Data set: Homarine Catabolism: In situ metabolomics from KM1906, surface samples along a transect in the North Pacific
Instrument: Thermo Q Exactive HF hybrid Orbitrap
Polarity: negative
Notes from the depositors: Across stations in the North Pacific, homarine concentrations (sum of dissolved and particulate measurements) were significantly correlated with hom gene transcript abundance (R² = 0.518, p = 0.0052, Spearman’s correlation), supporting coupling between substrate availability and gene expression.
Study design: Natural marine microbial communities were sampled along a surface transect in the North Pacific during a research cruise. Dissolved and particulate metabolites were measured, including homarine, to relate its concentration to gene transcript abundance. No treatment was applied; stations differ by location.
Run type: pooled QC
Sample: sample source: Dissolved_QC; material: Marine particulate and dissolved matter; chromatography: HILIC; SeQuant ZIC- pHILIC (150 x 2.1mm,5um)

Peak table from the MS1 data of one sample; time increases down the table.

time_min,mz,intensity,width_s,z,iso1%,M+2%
7.02,201.001,4.9e4,19,-,-,-
7.04,411.091,5.4e4,27,-,-,-
7.06,227.295,8.7e4,15,-,-,-
7.06,395.950,8.0e4,24,-,-,-
7.06,88.003,6.3e4,12,-,-,-
7.06,71.013,6.3e4,47,-,-,-
7.07,354.867,5.8e4,15,-,-,-
7.07,61.037,4.8e4,6,-,-,-
7.09,221.984,2.5e5,22,-,-,-
7.09,135.035,6.0e4,47,-,-,-
7.09,156.996,6.0e4,13,-,-,-
7.09,215.083,4.3e4,9,-,-,-
7.10,370.869,5.3e4,14,-,-,-
7.12,65.997,1.1e5,14,-,-,-
7.12,249.971,7.4e4,56,-,-,-
7.12,99.019,3.9e4,16,-,-,-
7.13,91.029,2.8e5,9,-,-,-
7.13,134.035,1.5e5,5,-,-,-
7.13,150.067,1.3e5,5,-,-,-
7.13,122.035,8.3e4,10,-,-,-
7.13,131.035,7.6e4,7,-,-,-
7.13,114.019,7.0e4,17,-,-,-
7.13,283.630,5.8e4,20,-,-,-
7.13,146.024,5.4e4,24,-,-,-
7.15,145.051,2.7e5,5,-,-,-
7.15,105.045,2.2e5,5,-,-,-
7.15,118.040,2.1e5,5,-,-,-
7.15,120.056,2.0e5,5,-,-,-
7.15,157.051,1.9e5,5,-,-,-
7.15,130.040,1.8e5,17,-,-,-
7.15,186.078,9.5e4,11,-,-,-
7.15,162.067,8.1e4,12,-,-,-
7.16,212.132,1.3e5,26,-,-,-
7.16,100.039,5.7e4,13,-,-,-
7.18,134.972,1.3e5,79,-,-,-
7.18,97.040,6.0e4,10,-,-,-
7.18,129.030,3.5e4,8,-,-,-
7.19,283.985,5.2e4,7,-,-,-
7.19,95.029,4.7e4,7,-,-,-
7.21,212.241,1.4e5,15,-,-,-
7.21,61.970,8.7e4,7,-,-,-
7.21,332.885,7.5e4,13,-,-,-
7.21,124.051,7.2e4,15,-,-,-
7.21,62.970,6.9e4,4,-,-,-
7.21,114.935,6.2e4,5,-,-,-
7.21,196.937,4.3e4,6,-,-,-
7.22,65.013,2.1e5,5,-,-,-
7.22,82.040,1.9e5,5,-,-,-
7.22,138.066,8.3e4,5,-,-,-
7.22,121.040,5.4e4,10,-,-,-
7.24,123.901,5.3e4,9,-,-,-
7.25,254.907,6.6e4,9,-,-,-
7.25,250.037,4.6e4,9,-,-,-
7.27,131.009,5.4e4,16,-,-,-
7.28,146.965,8.7e4,5,-,-,-
7.28,284.268,5.0e4,14,-,-,-
7.30,119.034,4.8e4,10,-,-,-
7.31,109.941,6.1e4,32,-,-,-
7.31,72.992,5.5e4,18,-,-,-
7.31,123.580,3.2e4,6,-,-,-
7.33,178.996,5.8e4,25,-,-,-
7.33,105.935,5.4e4,12,-,-,-
7.34,120.056,2.0e5,6,-,-,-
7.34,95.028,5.4e4,11,-,-,-
7.34,144.056,5.3e4,10,-,-,-
7.34,62.970,5.0e4,8,-,-,-
7.34,293.892,4.0e4,8,-,-,-
7.36,61.036,4.8e4,6,-,-,-
7.37,107.043,1.7e5,9,-,-,-
7.37,197.999,9.4e4,26,-,-,-
7.37,88.003,7.2e4,14,-,-,-
7.37,61.037,4.9e4,4,-,-,-
7.37,113.023,3.3e4,4,-,-,-
7.42,211.912,2.6e5,7,-,-,-
7.42,212.235,2.4e5,5,-,-,-
7.42,94.931,7.5e4,16,-,-,-
7.42,61.970,7.3e4,11,-,-,-
7.44,169.098,9.4e4,78,-,-,-
7.44,63.022,4.7e4,6,-,-,-
7.45,161.045,8.1e4,29,-,-,-
7.48,93.019,9.2e4,5,-,-,-
7.48,143.071,4.4e4,24,-,-,-
7.50,210.060,3.3e5,19,-,-,-
7.50,82.040,2.7e5,4,-,-,-
7.50,92.024,2.6e5,7,-,-,-
7.50,68.013,2.2e5,9,-,-,-
7.50,111.055,1.8e5,5,-,-,-
7.50,82.029,1.6e5,8,-,-,-
7.50,107.024,1.4e5,6,-,-,-
7.50,65.997,1.4e5,9,-,-,-
7.50,150.067,1.3e5,12,-,-,-
7.50,159.067,1.3e5,12,-,-,-
7.50,81.045,1.3e5,8,-,-,-
7.50,186.078,1.2e5,10,-,-,-
7.50,124.051,1.2e5,9,-,-,-
7.50,212.134,1.1e5,21,-,-,-
7.50,97.040,1.1e5,8,-,-,-
7.50,175.062,1.0e5,5,-,-,-
7.50,99.019,8.2e4,19,-,-,-
7.50,125.035,8.1e4,11,-,-,-
